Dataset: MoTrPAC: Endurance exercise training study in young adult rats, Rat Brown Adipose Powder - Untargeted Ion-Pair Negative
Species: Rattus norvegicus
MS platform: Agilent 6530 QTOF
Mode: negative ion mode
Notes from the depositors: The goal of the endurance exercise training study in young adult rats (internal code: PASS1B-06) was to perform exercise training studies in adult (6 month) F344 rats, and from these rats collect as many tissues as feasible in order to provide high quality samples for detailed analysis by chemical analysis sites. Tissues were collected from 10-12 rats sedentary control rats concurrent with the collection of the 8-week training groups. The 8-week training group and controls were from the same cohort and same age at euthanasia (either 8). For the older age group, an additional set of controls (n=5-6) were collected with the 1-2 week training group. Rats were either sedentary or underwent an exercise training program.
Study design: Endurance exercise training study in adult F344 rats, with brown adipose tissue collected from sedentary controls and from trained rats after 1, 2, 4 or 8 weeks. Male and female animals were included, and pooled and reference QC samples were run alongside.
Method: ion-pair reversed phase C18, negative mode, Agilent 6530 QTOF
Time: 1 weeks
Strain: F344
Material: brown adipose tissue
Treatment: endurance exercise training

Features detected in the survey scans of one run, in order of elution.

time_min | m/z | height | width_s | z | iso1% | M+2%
13.33 | 819.040 | 3.0e3 | 19 | - | - | -
13.33 | 620.030 | 2.9e3 | 23 | - | - | -
13.33 | 521.013 | 2.8e3 | 7 | - | - | -
13.33 | 592.034 | 2.4e3 | 24 | - | - | -
13.33 | 588.033 | 2.4e3 | 36 | - | - | -
13.33 | 867.058 | 2.3e3 | 49 | - | - | -
13.33 | 662.032 | 2.3e3 | 22 | - | - | -
13.34 | 523.008 | 4.7e3 | 26 | - | - | -
13.34 | 563.027 | 4.0e3 | 57 | - | - | -
13.34 | 603.022 | 3.5e3 | 29 | - | - | -
13.34 | 559.021 | 3.4e3 | 23 | - | - | -
13.34 | 660.037 | 2.8e3 | 46 | - | - | -
13.34 | 831.058 | 2.6e3 | 4 | - | - | -
13.34 | 865.056 | 2.6e3 | 43 | - | - | -
13.34 | 489.011 | 2.5e3 | 20 | - | - | -
13.34 | 503.010 | 2.4e3 | 8 | - | - | -
13.34 | 566.024 | 2.3e3 | 30 | - | - | -
13.34 | 447.006 | 2.3e3 | 21 | - | - | -
13.36 | 773.043 | 4.3e3 | 42 | - | - | -
13.36 | 757.043 | 4.3e3 | 16 | - | - | -
13.36 | 629.032 | 4.2e3 | 39 | - | - | -
13.36 | 551.028 | 4.1e3 | 50 | - | - | -
13.36 | 611.030 | 3.9e3 | 25 | - | - | -
13.36 | 813.049 | 3.7e3 | 46 | - | - | -
13.36 | 585.027 | 3.1e3 | 23 | - | - | -
13.36 | 837.052 | 2.9e3 | 34 | - | - | -
13.36 | 688.037 | 2.8e3 | 12 | - | - | -
13.36 | 855.053 | 2.6e3 | 27 | - | - | -
13.36 | 845.053 | 2.6e3 | 53 | - | - | -
13.36 | 493.013 | 2.6e3 | 19 | - | - | -
13.36 | 853.054 | 2.5e3 | 29 | - | - | -
13.36 | 618.030 | 2.3e3 | 19 | - | - | -
13.36 | 710.048 | 2.2e3 | 17 | - | - | -
13.38 | 583.032 | 5.1e3 | 40 | - | - | -
13.38 | 581.023 | 4.2e3 | 59 | 1 | 61 | -
13.38 | 643.034 | 4.0e3 | 25 | - | - | -
13.38 | 639.031 | 3.7e3 | 33 | - | - | -
13.38 | 573.025 | 3.5e3 | 28 | - | - | -
13.38 | 621.035 | 3.4e3 | 38 | 1 | 60 | -
13.38 | 527.016 | 2.7e3 | 9 | - | - | -
13.38 | 614.030 | 2.7e3 | 44 | - | - | -
13.38 | 501.011 | 2.7e3 | 8 | - | - | -
13.38 | 557.028 | 2.6e3 | 13 | - | - | -
13.38 | 467.010 | 2.4e3 | 16 | - | - | -
13.38 | 871.044 | 2.4e3 | 6 | - | - | -
13.38 | 877.061 | 2.2e3 | 32 | - | - | -
13.38 | 662.047 | 2.2e3 | 16 | - | - | -
13.39 | 601.028 | 4.5e3 | 28 | - | - | -
13.39 | 673.036 | 3.7e3 | 9 | 1 | 53 | -
13.39 | 609.028 | 3.6e3 | 15 | - | - | -
13.39 | 847.055 | 2.8e3 | 44 | - | - | -
13.39 | 578.034 | 2.5e3 | 39 | - | - | -
13.39 | 879.061 | 2.2e3 | 24 | - | - | -
13.41 | 723.037 | 4.3e3 | 52 | - | - | -
13.41 | 737.040 | 4.1e3 | 50 | - | - | -
13.41 | 623.023 | 4.0e3 | 32 | - | - | -
13.41 | 819.052 | 3.2e3 | 31 | - | - | -
13.41 | 835.052 | 2.9e3 | 51 | - | - | -
13.41 | 851.057 | 2.8e3 | 15 | - | - | -
13.41 | 859.056 | 2.3e3 | 23 | - | - | -
13.43 | 739.038 | 4.1e3 | 51 | - | - | -
13.43 | 795.043 | 3.3e3 | 45 | - | - | -
13.43 | 596.032 | 2.7e3 | 38 | - | - | -
13.43 | 477.011 | 2.5e3 | 5 | - | - | -
13.43 | 525.018 | 2.5e3 | 17 | - | - | -
13.43 | 638.032 | 2.2e3 | 17 | - | - | -
13.43 | 654.041 | 2.2e3 | 32 | - | - | -
13.44 | 649.026 | 4.2e3 | 51 | - | - | -
13.44 | 745.034 | 4.1e3 | 50 | - | - | -
13.44 | 667.031 | 4.0e3 | 37 | 1 | 50 | -
13.44 | 583.020 | 3.8e3 | 34 | - | - | -
13.44 | 785.055 | 3.3e3 | 9 | - | - | -
13.44 | 589.022 | 3.2e3 | 22 | - | - | -
13.44 | 541.014 | 3.0e3 | 23 | - | - | -
13.44 | 626.033 | 2.9e3 | 48 | - | - | -
13.44 | 616.030 | 2.7e3 | 48 | - | - | -
13.44 | 449.152 | 2.7e3 | 4 | - | - | -
13.44 | 535.021 | 2.7e3 | 7 | - | - | -
13.44 | 863.060 | 2.4e3 | 29 | - | - | -
13.44 | 702.038 | 2.3e3 | 25 | - | - | -
13.44 | 602.026 | 2.2e3 | 25 | - | - | -
13.46 | 684.238 | 8.6e3 | 5 | 1 | 29 | -
13.46 | 769.216 | 6.2e3 | 5 | - | - | -
13.46 | 892.210 | 5.7e3 | 7 | 1 | 45 | -
13.46 | 697.037 | 5.5e3 | 35 | 1 | 46 | -
13.46 | 458.239 | 5.5e3 | 5 | - | - | -
13.46 | 683.032 | 5.2e3 | 48 | - | - | -
13.46 | 679.032 | 5.2e3 | 19 | 1 | 56 | 91
13.46 | 587.019 | 5.1e3 | 40 | - | - | -
13.46 | 709.036 | 5.1e3 | 47 | - | - | -
13.46 | 741.039 | 4.9e3 | 54 | - | - | -
13.46 | 695.032 | 4.8e3 | 55 | - | - | -
13.46 | 707.038 | 4.8e3 | 38 | - | - | -
13.46 | 854.193 | 4.7e3 | 5 | 1 | 41 | -
13.46 | 645.029 | 4.6e3 | 57 | - | - | -
13.46 | 713.029 | 4.5e3 | 51 | - | - | -
13.46 | 661.033 | 4.4e3 | 29 | 1 | 56 | 104
13.46 | 617.026 | 4.2e3 | 37 | - | - | -
13.46 | 567.016 | 4.2e3 | 16 | - | - | -
13.46 | 721.041 | 4.2e3 | 44 | - | - | -
13.46 | 579.021 | 4.1e3 | 14 | - | - | -
13.46 | 777.039 | 4.1e3 | 43 | - | - | -
13.46 | 939.171 | 3.8e3 | 5 | - | - | -
13.46 | 781.051 | 3.6e3 | 20 | - | - | -
13.46 | 767.047 | 3.6e3 | 48 | 1 | 57 | -
13.46 | 823.047 | 3.5e3 | 38 | - | - | -
13.46 | 809.044 | 3.2e3 | 35 | 1 | 70 | 96
13.46 | 1109.126 | 2.8e3 | 4 | - | - | -
13.46 | 1024.148 | 2.7e3 | 5 | - | - | -
13.46 | 507.008 | 2.7e3 | 21 | - | - | -
13.46 | 690.044 | 2.6e3 | 43 | - | - | -
13.46 | 841.048 | 2.6e3 | 56 | 1 | 62 | -
13.46 | 636.042 | 2.5e3 | 17 | - | - | -
13.46 | 1194.103 | 2.5e3 | 4 | - | - | -
13.46 | 871.060 | 2.3e3 | 34 | - | - | -
13.46 | 686.048 | 2.3e3 | 16 | - | - | -
13.46 | 580.034 | 2.2e3 | 13 | - | - | -
13.48 | 735.042 | 4.9e3 | 50 | 1 | 40 | -
13.48 | 725.034 | 4.6e3 | 46 | - | - | -
13.48 | 647.028 | 4.5e3 | 32 | - | - | -
13.48 | 657.034 | 4.4e3 | 46 | 1 | 65 | 89
13.48 | 775.039 | 4.4e3 | 20 | - | - | -
13.48 | 729.039 | 4.1e3 | 52 | - | - | -
13.48 | 749.044 | 4.0e3 | 53 | - | - | -
13.48 | 713.038 | 3.7e3 | 10 | - | - | -
13.48 | 763.040 | 3.6e3 | 42 | - | - | -
13.48 | 817.050 | 3.3e3 | 38 | 1 | 48 | -
13.48 | 551.016 | 3.2e3 | 15 | 1 | 58 | 97
13.48 | 630.031 | 2.8e3 | 22 | - | - | -
13.48 | 557.020 | 2.7e3 | 18 | - | - | -
13.48 | 827.051 | 2.7e3 | 41 | - | - | -
13.48 | 539.018 | 2.5e3 | 13 | - | - | -
13.48 | 839.057 | 2.4e3 | 20 | - | - | -
13.48 | 796.054 | 2.2e3 | 7 | - | - | -
13.49 | 633.031 | 5.4e3 | 46 | - | - | -
13.49 | 701.032 | 5.1e3 | 47 | - | - | -
13.49 | 665.031 | 4.8e3 | 44 | 1 | 57 | -
13.49 | 555.015 | 4.5e3 | 32 | 3 | 108 | -
13.49 | 691.034 | 4.3e3 | 57 | - | - | -
13.49 | 791.047 | 4.3e3 | 29 | 1 | 50 | 87
13.49 | 755.043 | 4.1e3 | 50 | 1 | 60 | 106
13.49 | 771.047 | 4.1e3 | 29 | - | - | -
13.49 | 625.028 | 3.8e3 | 59 | - | - | -
13.49 | 799.048 | 3.2e3 | 43 | - | - | -
13.49 | 829.051 | 2.8e3 | 48 | - | - | -
13.49 | 644.039 | 2.3e3 | 45 | - | - | -
13.49 | 604.035 | 2.3e3 | 18 | - | - | -
13.49 | 650.030 | 2.2e3 | 20 | - | - | -
13.51 | 316.921 | 9.8e3 | 50 | - | - | -
13.51 | 651.028 | 5.6e3 | 42 | 1 | 45 | 70
13.51 | 711.034 | 4.7e3 | 46 | - | - | -
13.51 | 705.034 | 4.2e3 | 50 | - | - | -
13.51 | 779.043 | 4.0e3 | 43 | - | - | -
13.51 | 671.036 | 3.8e3 | 52 | 1 | 63 | -
13.51 | 801.046 | 3.8e3 | 43 | - | - | -
13.51 | 547.015 | 3.4e3 | 27 | - | - | -
13.51 | 720.041 | 3.0e3 | 42 | - | - | -
13.51 | 664.035 | 2.7e3 | 24 | - | - | -
13.51 | 632.027 | 2.7e3 | 24 | - | - | -
13.51 | 612.030 | 2.6e3 | 41 | - | - | -
13.51 | 608.038 | 2.6e3 | 36 | - | - | -
13.51 | 568.015 | 2.3e3 | 31 | - | - | -
13.51 | 600.025 | 2.2e3 | 48 | - | - | -
13.51 | 766.061 | 2.2e3 | 32 | - | - | -
13.53 | 605.013 | 5.0e3 | 28 | - | - | -
13.53 | 753.042 | 4.4e3 | 49 | - | - | -
13.53 | 597.020 | 4.2e3 | 25 | 1 | 59 | -
13.53 | 731.040 | 4.1e3 | 16 | - | - | -
13.53 | 703.038 | 3.9e3 | 50 | - | - | -
13.53 | 573.014 | 3.6e3 | 16 | - | - | -
13.53 | 607.031 | 3.6e3 | 53 | - | - | -
13.53 | 585.016 | 3.4e3 | 12 | - | - | -
13.53 | 831.055 | 2.9e3 | 23 | - | - | -
13.53 | 676.039 | 2.7e3 | 29 | - | - | -
13.53 | 843.057 | 2.7e3 | 25 | - | - | -
13.53 | 849.054 | 2.6e3 | 43 | 1 | 63 | -
13.53 | 656.044 | 2.4e3 | 27 | - | - | -
13.54 | 613.026 | 4.3e3 | 48 | - | - | -
13.54 | 615.027 | 4.2e3 | 16 | - | - | -
13.54 | 641.030 | 4.2e3 | 25 | - | - | -
13.54 | 689.035 | 4.1e3 | 48 | - | - | -
13.54 | 785.046 | 3.8e3 | 53 | - | - | -
13.54 | 803.047 | 3.7e3 | 47 | - | - | -
13.54 | 805.046 | 3.6e3 | 48 | - | - | -
13.54 | 825.052 | 3.0e3 | 40 | - | - | -
13.54 | 559.013 | 3.0e3 | 23 | - | - | -
13.54 | 708.039 | 2.8e3 | 48 | - | - | -
13.54 | 726.040 | 2.8e3 | 44 | - | - | -
13.54 | 634.034 | 2.6e3 | 50 | - | - | -
13.54 | 648.038 | 2.5e3 | 35 | - | - | -
13.54 | 527.298 | 2.5e3 | 4 | - | - | -
13.54 | 700.037 | 2.3e3 | 36 | - | - | -
13.56 | 727.033 | 5.2e3 | 51 | 1 | 58 | -
13.56 | 669.026 | 4.9e3 | 51 | - | - | -
13.56 | 693.034 | 4.8e3 | 43 | 1 | 55 | -
13.56 | 765.042 | 4.4e3 | 40 | - | - | -
13.56 | 685.033 | 3.5e3 | 15 | - | - | -
13.56 | 797.049 | 3.5e3 | 45 | - | - | -
13.56 | 821.048 | 3.4e3 | 31 | - | - | -
13.56 | 591.019 | 3.3e3 | 11 | - | - | -
13.56 | 809.051 | 3.1e3 | 23 | - | - | -
13.56 | 815.052 | 3.1e3 | 43 | - | - | -
13.56 | 642.040 | 3.0e3 | 29 | - | - | -
13.56 | 646.034 | 2.7e3 | 51 | - | - | -
13.56 | 736.051 | 2.6e3 | 8 | - | - | -
13.56 | 650.020 | 2.6e3 | 18 | - | - | -
13.56 | 750.052 | 2.2e3 | 31 | - | - | -
13.56 | 853.047 | 2.2e3 | 9 | - | - | -
13.58 | 675.033 | 4.4e3 | 41 | - | - | -
13.58 | 731.031 | 4.0e3 | 20 | - | - | -
13.58 | 621.022 | 3.1e3 | 18 | - | - | -
13.58 | 519.008 | 2.5e3 | 23 | - | - | -
13.58 | 670.039 | 2.5e3 | 51 | - | - | -
13.58 | 539.011 | 2.3e3 | 17 | - | - | -
13.59 | 447.134 | 8.9e3 | 5 | - | - | -
13.59 | 510.129 | 3.4e3 | 4 | - | - | -
13.59 | 763.034 | 3.4e3 | 33 | - | - | -
13.59 | 532.111 | 3.2e3 | 4 | - | - | -
13.59 | 704.043 | 2.5e3 | 27 | - | - | -
13.59 | 873.062 | 2.2e3 | 21 | - | - | -
13.61 | 715.037 | 5.0e3 | 40 | 1 | 50 | 74
13.61 | 643.025 | 4.7e3 | 24 | - | - | -
13.61 | 629.025 | 4.6e3 | 16 | - | - | -
13.61 | 719.034 | 4.6e3 | 45 | - | - | -
13.61 | 751.039 | 4.4e3 | 50 | 1 | 68 | -
13.61 | 761.043 | 4.4e3 | 38 | - | - | -
13.61 | 787.047 | 4.1e3 | 48 | 1 | 72 | 103
13.61 | 783.053 | 4.1e3 | 48 | - | - | -
13.61 | 779.051 | 3.9e3 | 28 | - | - | -
13.61 | 635.027 | 3.8e3 | 19 | - | - | -
13.61 | 740.041 | 3.1e3 | 30 | - | - | -
13.61 | 495.008 | 2.8e3 | 25 | - | - | -
13.61 | 648.030 | 2.7e3 | 31 | - | - | -
13.61 | 786.052 | 2.6e3 | 44 | - | - | -
13.61 | 553.008 | 2.6e3 | 10 | - | - | -
13.61 | 778.046 | 2.5e3 | 15 | - | - | -
13.61 | 846.057 | 2.2e3 | 13 | - | - | -
13.63 | 619.024 | 5.5e3 | 47 | - | - | -
13.63 | 733.038 | 5.2e3 | 40 | - | - | -
13.63 | 699.025 | 4.5e3 | 21 | - | - | -
13.63 | 673.030 | 4.4e3 | 22 | - | - | -
13.63 | 743.039 | 4.1e3 | 48 | - | - | -
13.63 | 775.044 | 3.5e3 | 16 | - | - | -
13.63 | 724.045 | 3.1e3 | 42 | - | - | -
13.63 | 585.008 | 3.1e3 | 9 | - | - | -
13.63 | 748.050 | 2.7e3 | 41 | - | - | -
13.63 | 600.016 | 2.6e3 | 12 | - | - | -
13.63 | 682.042 | 2.6e3 | 31 | - | - | -
13.63 | 772.047 | 2.5e3 | 33 | - | - | -
13.63 | 774.049 | 2.5e3 | 43 | - | - | -
13.63 | 515.009 | 2.2e3 | 16 | 1 | 54 | -
13.64 | 449.171 | 5.1e3 | 3 | - | - | -
13.64 | 687.023 | 4.7e3 | 28 | - | - | -
13.64 | 677.034 | 4.7e3 | 48 | 1 | 60 | -
13.64 | 445.200 | 4.6e3 | 5 | - | - | -
13.64 | 769.043 | 3.1e3 | 20 | - | - | -
13.64 | 599.014 | 3.0e3 | 21 | - | - | -
13.64 | 684.034 | 2.7e3 | 37 | - | - | -
13.64 | 817.059 | 2.7e3 | 18 | 1 | 78 | -
13.64 | 696.036 | 2.7e3 | 45 | - | - | -
13.64 | 686.039 | 2.6e3 | 26 | - | - | -
13.64 | 475.005 | 2.3e3 | 20 | - | - | -
13.66 | 1166.696 | 6.2e3 | 44 | - | - | -
13.66 | 685.027 | 3.8e3 | 7 | - | - | -
13.66 | 617.016 | 3.7e3 | 18 | - | - | -
13.66 | 609.022 | 3.4e3 | 18 | - | - | -
13.66 | 430.291 | 3.3e3 | 6 | - | - | -
13.66 | 1122.999 | 3.2e3 | 19 | - | - | -
13.66 | 473.268 | 3.0e3 | 7 | - | - | -
13.66 | 784.050 | 2.9e3 | 31 | - | - | -
13.66 | 714.037 | 2.8e3 | 40 | - | - | -
13.66 | 706.043 | 2.8e3 | 44 | - | - | -
13.66 | 529.007 | 2.8e3 | 9 | - | - | -
13.66 | 758.048 | 2.6e3 | 40 | - | - | -
13.66 | 527.012 | 2.4e3 | 12 | - | - | -
13.68 | 759.041 | 4.9e3 | 43 | 1 | 49 | -
13.68 | 747.040 | 4.4e3 | 44 | - | - | -
13.68 | 359.184 | 3.7e3 | 6 | - | - | -
13.68 | 601.015 | 3.6e3 | 18 | - | - | -
13.68 | 692.045 | 3.0e3 | 38 | - | - | -
13.68 | 563.011 | 3.0e3 | 11 | - | - | -
13.68 | 712.040 | 2.9e3 | 31 | - | - | -
13.68 | 746.039 | 2.8e3 | 37 | - | - | -
13.68 | 869.056 | 2.7e3 | 62 | 1 | 60 | -
13.68 | 734.047 | 2.7e3 | 34 | - | - | -
13.68 | 730.042 | 2.6e3 | 38 | - | - | -
13.68 | 710.040 | 2.5e3 | 47 | - | - | -
13.68 | 688.037 | 2.5e3 | 20 | - | - | -
13.68 | 806.049 | 2.3e3 | 40 | - | - | -
13.69 | 826.786 | 1.2e4 | 75 | - | - | -
13.69 | 996.741 | 8.7e3 | 54 | - | - | -
13.69 | 362.158 | 8.0e3 | 5 | - | - | -
13.69 | 1081.718 | 7.9e3 | 17 | - | - | -
13.69 | 595.016 | 3.3e3 | 10 | - | - | -
13.69 | 577.012 | 2.8e3 | 12 | 1 | 53 | 76
13.69 | 754.050 | 2.5e3 | 38 | - | - | -
13.69 | 533.005 | 2.5e3 | 16 | 1 | 47 | -
13.69 | 690.036 | 2.4e3 | 17 | - | - | -
13.71 | 911.763 | 1.1e4 | 52 | - | - | -
13.71 | 667.023 | 3.4e3 | 21 | - | - | -
13.71 | 635.021 | 3.2e3 | 7 | - | - | -
13.71 | 744.044 | 2.9e3 | 39 | - | - | -
13.71 | 640.044 | 2.4e3 | 31 | - | - | -
13.73 | 717.028 | 3.2e3 | 17 | - | - | -
13.73 | 685.034 | 3.0e3 | 6 | - | - | -
13.73 | 653.023 | 3.0e3 | 17 | 1 | 64 | -
13.73 | 500.249 | 2.7e3 | 4 | - | - | -
13.73 | 764.046 | 2.7e3 | 20 | - | - | -
13.73 | 545.007 | 2.5e3 | 19 | - | - | -
13.73 | 812.032 | 2.4e3 | 6 | - | - | -
13.73 | 768.054 | 2.4e3 | 36 | - | - | -
13.73 | 682.027 | 2.4e3 | 7 | - | - | -
13.73 | 738.045 | 2.3e3 | 52 | - | - | -
13.73 | 636.027 | 2.2e3 | 25 | - | - | -
13.73 | 782.048 | 2.2e3 | 39 | - | - | -
13.74 | 589.014 | 2.7e3 | 12 | - | - | -
13.74 | 851.052 | 2.3e3 | 19 | - | - | -
13.74 | 810.062 | 2.2e3 | 16 | - | - | -
13.76 | 537.343 | 1.1e4 | 5 | 1 | 31 | -
13.76 | 868.064 | 4.9e3 | 52 | - | - | -
13.76 | 679.026 | 3.7e3 | 12 | - | - | -
13.76 | 633.016 | 3.2e3 | 11 | - | - | -
13.76 | 742.046 | 2.8e3 | 47 | - | - | -
13.76 | 762.045 | 2.6e3 | 47 | - | - | -
13.76 | 768.043 | 2.4e3 | 12 | - | - | -
13.76 | 614.021 | 2.4e3 | 8 | - | - | -
13.76 | 706.050 | 2.3e3 | 8 | - | - | -
13.76 | 736.047 | 2.3e3 | 13 | - | - | -
13.76 | 790.047 | 2.2e3 | 31 | - | - | -
13.78 | 401.898 | 1.1e4 | 86 | - | - | -
13.78 | 838.542 | 9.1e3 | 5 | 1 | 49 | -
13.78 | 782.480 | 5.5e3 | 5 | 1 | 40 | -
13.78 | 515.314 | 4.5e3 | 5 | - | - | -
13.78 | 796.495 | 4.3e3 | 5 | 1 | 57 | -
13.78 | 525.342 | 4.3e3 | 5 | - | - | -
13.78 | 621.360 | 4.1e3 | 5 | - | - | -
13.78 | 551.003 | 2.6e3 | 11 | - | - | -
13.78 | 445.303 | 2.5e3 | 5 | - | - | -
13.78 | 567.388 | 2.4e3 | 4 | - | - | -
13.79 | 141.017 | 4.7e3 | 6 | - | - | -
13.79 | 712.412 | 2.6e3 | 9 | - | - | -
13.79 | 62.988 | 2.4e3 | 24 | - | - | -
13.81 | 486.876 | 1.2e4 | 90 | - | - | -
13.81 | 323.186 | 4.6e3 | 4 | - | - | -
13.81 | 834.054 | 2.6e3 | 46 | - | - | -
13.81 | 826.029 | 2.4e3 | 10 | 1 | 77 | -
13.81 | 760.050 | 2.3e3 | 15 | - | - | -
13.81 | 776.045 | 2.3e3 | 38 | - | - | -
13.83 | 964.268 | 5.1e3 | 6 | 1 | 42 | -
13.83 | 673.021 | 3.2e3 | 11 | - | - | -
13.83 | 816.058 | 2.3e3 | 29 | - | - | -
13.83 | 685.023 | 2.3e3 | 11 | - | - | -
13.84 | 988.267 | 5.0e3 | 7 | 1 | 37 | -
13.84 | 791.038 | 2.4e3 | 11 | - | - | -
13.86 | 741.808 | 1.2e4 | 73 | - | - | -
13.86 | 496.304 | 6.7e3 | 5 | 1 | 33 | -
13.86 | 800.053 | 2.3e3 | 49 | - | - | -
13.86 | 712.037 | 2.2e3 | 4 | - | - | -
13.86 | 786.044 | 2.2e3 | 11 | - | - | -
13.88 | 472.257 | 2.4e3 | 13 | - | - | -
13.89 | 287.121 | 1.2e4 | 5 | - | - | -
13.91 | 492.256 | 4.6e3 | 4 | - | - | -
13.91 | 280.158 | 3.9e3 | 54 | - | - | -
13.91 | 475.283 | 3.8e3 | 4 | - | - | -
13.93 | 426.261 | 4.2e3 | 8 | - | - | -
13.93 | 1067.051 | 2.3e3 | 16 | - | - | -
13.94 | 499.286 | 8.2e3 | 5 | 1 | 34 | -
13.94 | 231.943 | 5.6e3 | 75 | - | - | -
13.94 | 1081.045 | 2.4e3 | 12 | - | - | -
13.94 | 562.278 | 2.3e3 | 5 | - | - | -
13.94 | 1153.054 | 2.2e3 | 15 | - | - | -
13.96 | 1123.013 | 3.7e3 | 13 | - | - | -
13.96 | 745.171 | 2.9e3 | 4 | - | - | -
13.96 | 1170.063 | 2.4e3 | 6 | - | - | -
13.98 | 411.249 | 1.0e4 | 4 | - | - | -
13.98 | 468.256 | 8.4e3 | 5 | 1 | 29 | -
13.98 | 498.290 | 5.4e3 | 5 | - | - | -
13.98 | 991.044 | 2.5e3 | 10 | - | - | -
13.98 | 1089.034 | 2.5e3 | 9 | - | - | -
13.98 | 1193.061 | 2.4e3 | 10 | - | - | -
13.98 | 1149.059 | 2.3e3 | 6 | - | - | -
13.98 | 1121.050 | 2.2e3 | 13 | - | - | -
13.98 | 1133.053 | 2.2e3 | 10 | - | - | -
13.98 | 1103.052 | 2.2e3 | 16 | - | - | -
13.99 | 572.311 | 2.9e3 | 18 | - | - | -
13.99 | 1151.053 | 2.8e3 | 10 | - | - | -
13.99 | 1125.052 | 2.7e3 | 10 | - | - | -
13.99 | 1099.050 | 2.7e3 | 15 | - | - | -
13.99 | 1181.057 | 2.5e3 | 10 | - | - | -
13.99 | 1029.043 | 2.3e3 | 8 | - | - | -
13.99 | 1115.052 | 2.3e3 | 10 | - | - | -
13.99 | 1087.051 | 2.2e3 | 12 | 1 | 57 | -
14.04 | 868.033 | 3.5e3 | 8 | - | - | -
14.04 | 1115.015 | 2.9e3 | 8 | - | - | -
14.06 | 1166.642 | 6.9e3 | 22 | - | - | -
14.06 | 132.920 | 4.1e3 | 60 | - | - | -
14.06 | 1004.998 | 2.8e3 | 6 | - | - | -
14.08 | 1113.003 | 3.5e3 | 29 | - | - | -
14.08 | 990.234 | 2.9e3 | 7 | - | - | -
14.09 | 1097.010 | 3.6e3 | 8 | - | - | -
